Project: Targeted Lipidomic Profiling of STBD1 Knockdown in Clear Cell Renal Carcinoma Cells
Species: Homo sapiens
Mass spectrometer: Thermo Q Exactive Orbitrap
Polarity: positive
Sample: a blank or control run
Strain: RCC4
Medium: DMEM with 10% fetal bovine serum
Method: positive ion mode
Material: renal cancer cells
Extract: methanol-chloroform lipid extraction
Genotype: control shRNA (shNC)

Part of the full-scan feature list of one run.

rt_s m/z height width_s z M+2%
389 413.2665 9.1e4 92 - -
389 216.9227 7.6e4 142 - -
389 752.5230 6.6e4 11 - -
389 362.9264 6.4e4 41 - -
389 776.2320 5.6e4 6 - -
389 556.4425 4.9e4 97 - -
389 800.5808 4.2e4 16 - -
389 277.2161 4.0e4 16 - -
389 283.1750 3.9e4 13 - -
389 571.4611 3.2e4 11 - -
389 314.2771 2.9e4 15 - -
389 237.1483 2.6e4 11 - -
389 391.3417 2.4e4 16 - -
389 281.1380 2.3e4 15 - -
389 702.5083 2.2e4 15 - -
389 392.2875 2.1e4 15 - -
390 519.3683 4.4e5 6 1 -
390 696.4831 1.2e5 6 - -
390 385.2944 1.0e5 8 - -
390 533.3474 9.3e4 6 - -
390 395.4053 8.4e4 10 - -
390 424.3629 7.7e4 8 - -
390 652.4784 7.2e4 6 - -
390 689.2116 7.1e4 6 - -
390 341.2321 6.0e4 11 - -
390 215.1275 5.6e4 6 - -
390 623.5045 5.2e4 8 - -
390 1327.8575 5.2e4 6 - -
390 255.2317 4.8e4 20 - -
390 209.1535 4.3e4 11 - -
390 236.1278 3.8e4 11 - -
390 817.4988 3.5e4 15 - -
390 239.2247 3.1e4 18 - -
390 358.3674 3.1e4 11 - -
390 208.0964 3.0e4 13 - -
390 262.1799 3.0e4 11 - -
390 252.2321 2.7e4 10 - -
390 276.1957 2.5e4 16 - -
390 336.8515 2.5e4 15 - -
390 207.1741 2.2e4 13 - -
